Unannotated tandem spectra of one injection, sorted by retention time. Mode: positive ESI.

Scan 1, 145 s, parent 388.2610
+++ (over 33%) | 371.228
++ (8 to 33%) | 133.086, 177.112, 372.232
+ (up to 8%) | 134.088, 178.116, 221.137, 239.151, 327.203, 373.233

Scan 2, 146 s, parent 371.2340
+++ (over 33%) | 133.086, 177.112, 371.229
++ (8 to 33%) | 134.088, 221.137, 239.147, 260.143, 283.176, 327.200, 369.183

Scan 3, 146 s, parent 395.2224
+++ (over 33%) | 393.210
++ (8 to 33%) | 254.160

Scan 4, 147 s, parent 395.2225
+++ (over 33%) | 393.209
++ (8 to 33%) | 106.050, 254.163, 328.691, 342.696
+ (up to 8%) | 185.102, 194.129, 205.120, 256.173, 343.185

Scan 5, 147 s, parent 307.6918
+++ (over 33%) | 129.102, 130.063, 159.092, 242.188, 284.142
++ (8 to 33%) | 132.078, 209.130, 249.165, 263.164, 285.140

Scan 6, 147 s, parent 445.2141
+++ (over 33%) | 265.143
++ (8 to 33%) | 247.132, 266.146
+ (up to 8%) | 157.099, 159.078, 167.109

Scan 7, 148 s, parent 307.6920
+++ (over 33%) | 129.101, 130.065, 159.091, 242.187, 284.138
++ (8 to 33%) | 249.164, 256.142, 259.108, 263.161, 276.133

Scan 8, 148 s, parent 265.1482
+++ (over 33%) | 111.044, 123.077, 145.104, 159.080, 187.110, 193.089, 194.084, 227.072, 247.135, 249.107

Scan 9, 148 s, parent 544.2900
+++ (over 33%) | 159.088, 188.069, 283.153, 317.133, 367.196, 465.750, 479.749, 498.128, 530.275, 538.268

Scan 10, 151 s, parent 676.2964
+++ (over 33%) | 351.141
++ (8 to 33%) | 348.130, 352.140, 365.136, 512.206
+ (up to 8%) | 337.102, 346.183, 367.107, 512.712

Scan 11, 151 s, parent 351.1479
+++ (over 33%) | 107.049, 120.080, 129.105, 189.006, 211.054, 224.089, 250.072, 251.212, 269.104, 348.236

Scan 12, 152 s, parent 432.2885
+++ (over 33%) | 415.254
++ (8 to 33%) | 133.085, 177.112, 221.139, 416.256
+ (up to 8%) | 166.086, 309.190, 327.199, 371.226, 417.259

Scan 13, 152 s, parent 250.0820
+++ (over 33%) | 97.030, 98.976, 107.050, 112.989, 158.995, 184.057, 193.060, 201.004, 217.141
++ (8 to 33%) | 186.991

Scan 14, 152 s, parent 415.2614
+++ (over 33%) | 133.085, 177.111
++ (8 to 33%) | 134.091, 205.096, 221.137, 265.166, 309.195, 327.198, 371.228
+ (up to 8%) | 96.996

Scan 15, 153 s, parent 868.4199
+++ (over 33%) | 101.071, 173.127, 212.103, 213.086, 230.112, 241.082, 258.107, 259.124, 529.270, 703.322

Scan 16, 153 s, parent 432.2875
+++ (over 33%) | 415.252
++ (8 to 33%) | 120.079, 133.085, 166.086, 167.085, 173.128, 177.113, 253.117, 371.233, 416.256

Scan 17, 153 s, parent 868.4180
+++ (over 33%) | 101.071, 173.128, 212.106, 225.121, 240.096, 241.082, 253.119, 258.108, 381.136, 616.295

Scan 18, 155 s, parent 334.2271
+++ (over 33%) | 149.059, 280.192, 298.199
++ (8 to 33%) | 105.031, 150.061, 161.132, 173.130, 187.148, 221.151, 296.186

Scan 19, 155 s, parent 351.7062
+++ (over 33%) | 254.160, 293.160
++ (8 to 33%) | 120.079, 194.128, 237.133, 255.164, 279.153, 284.155, 302.172, 343.188

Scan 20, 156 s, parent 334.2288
+++ (over 33%) | 149.059, 173.126, 223.171, 280.190, 296.181, 298.198
++ (8 to 33%) | 95.086, 105.032, 205.156, 221.150

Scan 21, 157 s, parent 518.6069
+++ (over 33%) | 147.095, 155.074, 201.123, 213.121, 245.072, 283.151, 309.126, 337.105, 484.246, 509.399

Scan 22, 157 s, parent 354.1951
+++ (over 33%) | 121.043, 149.060, 197.044, 199.081, 207.095, 222.126, 236.144, 266.077, 270.158, 313.184

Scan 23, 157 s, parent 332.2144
+++ (over 33%) | 105.034, 149.059, 205.158, 223.169, 298.199
++ (8 to 33%) | 173.127, 187.147, 280.188, 296.184, 297.186

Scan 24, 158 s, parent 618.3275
+++ (over 33%) | 129.101, 188.069, 240.135, 243.136, 256.095, 260.198, 311.168, 365.139, 371.227, 482.157

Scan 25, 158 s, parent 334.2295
+++ (over 33%) | 149.060, 205.155, 280.192, 298.203
++ (8 to 33%) | 150.059, 201.128, 223.171, 244.084, 281.192, 299.208

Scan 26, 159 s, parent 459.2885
+++ (over 33%) | 133.086, 177.113
++ (8 to 33%) | 131.072, 221.136, 229.118, 265.164, 327.206, 415.249, 443.244, 456.213

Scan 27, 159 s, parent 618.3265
+++ (over 33%) | 307.153, 323.168, 329.233, 337.102, 352.124, 365.136, 371.158, 528.674, 615.927, 616.080

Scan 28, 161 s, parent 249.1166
+++ (over 33%) | 115.055, 128.064, 129.070, 141.069, 161.059, 173.043, 187.076, 189.089, 204.083, 231.104

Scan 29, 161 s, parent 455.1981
+++ (over 33%) | 239.088
++ (8 to 33%) | 240.093, 455.203

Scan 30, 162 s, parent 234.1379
+++ (over 33%) | 217.107
++ (8 to 33%) | 155.070, 173.079, 218.110
+ (up to 8%) | 199.094

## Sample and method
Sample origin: Homo sapiens
MS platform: maXis
Study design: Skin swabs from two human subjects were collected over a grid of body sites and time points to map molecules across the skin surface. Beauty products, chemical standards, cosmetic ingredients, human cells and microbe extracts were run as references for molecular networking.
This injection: material: skin swab
Data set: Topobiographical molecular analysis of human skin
